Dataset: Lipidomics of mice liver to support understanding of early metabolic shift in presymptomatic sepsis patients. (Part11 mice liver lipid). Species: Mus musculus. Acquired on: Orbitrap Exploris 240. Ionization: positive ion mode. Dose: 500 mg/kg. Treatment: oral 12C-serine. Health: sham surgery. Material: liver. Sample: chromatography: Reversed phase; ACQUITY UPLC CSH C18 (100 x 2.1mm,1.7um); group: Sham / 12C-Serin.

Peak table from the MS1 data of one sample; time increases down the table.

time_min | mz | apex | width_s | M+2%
14.16 | 982.296 | 5.2e5 | 7 | -
14.16 | 569.433 | 3.5e5 | 12 | -
14.16 | 1289.189 | 3.2e5 | 5 | -
14.16 | 1421.275 | 2.9e5 | 9 | -
14.17 | 1224.303 | 2.4e6 | 9 | -
14.17 | 888.303 | 1.4e6 | 3 | -
14.17 | 889.304 | 1.3e6 | 3 | -
14.18 | 1234.373 | 7.1e5 | 4 | -
14.18 | 892.300 | 4.5e5 | 3 | -
14.19 | 758.257 | 1.4e6 | 4 | -
14.19 | 759.259 | 1.4e6 | 4 | -
14.19 | 760.258 | 1.1e6 | 3 | -
14.19 | 1446.382 | 8.6e5 | 5 | -
14.19 | 438.379 | 4.3e5 | 11 | -
14.20 | 1335.393 | 3.4e6 | 4 | -
14.20 | 1260.323 | 3.2e6 | 3 | 59
14.20 | 203.086 | 3.1e6 | 3 | -
14.20 | 359.029 | 2.2e6 | 3 | -
14.20 | 355.070 | 1.6e6 | 4 | -
14.20 | 1279.343 | 1.5e6 | 3 | -
14.20 | 1295.625 | 1.5e6 | 3 | -
14.20 | 299.062 | 1.4e6 | 5 | -
14.20 | 285.010 | 1.4e6 | 4 | -
14.20 | 1367.436 | 8.8e5 | 3 | -
14.20 | 324.084 | 8.4e5 | 4 | -
14.20 | 323.586 | 8.2e5 | 4 | -
14.21 | 1315.293 | 3.8e6 | 3 | -
14.21 | 1294.566 | 3.8e6 | 4 | -
14.21 | 1321.379 | 2.3e6 | 4 | -
14.21 | 1259.329 | 2.3e6 | 3 | -
14.21 | 1296.104 | 2.0e6 | 3 | -
14.21 | 268.978 | 1.2e6 | 4 | -
14.21 | 323.847 | 1.1e6 | 3 | -
14.21 | 1365.438 | 1.1e6 | 4 | -
14.21 | 324.097 | 1.1e6 | 3 | -
14.21 | 323.597 | 9.2e5 | 4 | -
14.21 | 1308.384 | 8.4e5 | 3 | 107
14.21 | 371.101 | 7.8e5 | 5 | -
14.21 | 324.335 | 7.3e5 | 3 | -
14.21 | 1177.297 | 7.1e5 | 4 | -
14.21 | 1388.290 | 7.1e5 | 14 | -
14.21 | 1346.371 | 6.9e5 | 3 | -
14.21 | 227.448 | 6.6e5 | 3 | -
14.21 | 684.203 | 6.0e5 | 7 | -
14.21 | 698.256 | 5.2e5 | 8 | -
14.21 | 724.534 | 4.7e5 | 6 | -
14.21 | 1191.257 | 3.8e5 | 6 | -
14.22 | 1281.367 | 2.5e6 | 8 | 77
14.22 | 837.681 | 1.5e6 | 4 | -
14.22 | 1359.317 | 1.5e6 | 5 | -
14.22 | 1320.382 | 1.1e6 | 5 | -
14.23 | 1356.323 | 9.5e5 | 8 | -
14.23 | 1414.378 | 7.2e5 | 5 | -
14.23 | 1447.383 | 6.1e5 | 10 | -
14.23 | 565.567 | 4.4e5 | 33 | -
14.25 | 624.236 | 4.8e5 | 10 | -
14.25 | 709.515 | 4.4e5 | 7 | -
14.25 | 755.501 | 3.4e5 | 3 | -
14.26 | 1161.347 | 1.4e6 | 3 | 66
14.26 | 642.603 | 1.2e6 | 4 | -
14.26 | 687.514 | 9.8e5 | 4 | -
14.26 | 723.533 | 5.2e5 | 7 | -
14.26 | 1354.256 | 4.6e5 | 16 | -
14.26 | 749.485 | 3.8e5 | 3 | -
14.26 | 677.486 | 3.7e5 | 3 | -
14.27 | 647.459 | 3.4e6 | 5 | 12
14.27 | 1271.258 | 2.4e6 | 9 | -
14.27 | 656.620 | 1.3e6 | 3 | -
14.27 | 597.546 | 5.9e5 | 3 | -
14.27 | 1308.302 | 5.8e5 | 5 | -
14.27 | 681.496 | 5.1e5 | 3 | -
14.27 | 304.300 | 3.4e5 | 31 | -
14.27 | 1253.338 | 2.9e5 | 4 | -
14.28 | 1084.306 | 9.5e5 | 3 | 74
14.28 | 778.589 | 8.6e5 | 11 | -
14.28 | 1285.278 | 4.5e5 | 5 | -
14.28 | 1444.375 | 4.2e5 | 5 | -
14.28 | 1042.335 | 3.8e5 | 9 | -
14.28 | 777.233 | 3.0e5 | 10 | -
14.29 | 1113.339 | 2.2e6 | 3 | -
14.29 | 1112.340 | 1.7e6 | 5 | -
14.29 | 640.588 | 1.7e6 | 4 | -
14.29 | 645.543 | 1.7e6 | 5 | -
14.29 | 1146.264 | 9.8e5 | 7 | -
14.29 | 1123.240 | 6.2e5 | 7 | -
14.29 | 1098.323 | 5.3e5 | 4 | -
14.29 | 1333.225 | 5.2e5 | 12 | -
14.29 | 1233.383 | 3.4e5 | 5 | -
14.29 | 388.254 | 3.4e5 | 23 | -
14.29 | 1162.281 | 3.2e5 | 10 | -
14.29 | 528.411 | 2.8e5 | 18 | -
14.30 | 1142.384 | 3.7e6 | 4 | -
14.30 | 1156.394 | 2.2e6 | 4 | 82
14.30 | 666.603 | 1.8e6 | 4 | 17
14.30 | 1037.270 | 1.2e6 | 3 | 72
14.30 | 1155.381 | 1.1e6 | 3 | -
14.30 | 299.062 | 8.9e5 | 5 | -
14.30 | 661.517 | 8.8e5 | 4 | -
14.30 | 1141.367 | 8.1e5 | 3 | -
14.30 | 359.029 | 7.9e5 | 4 | -
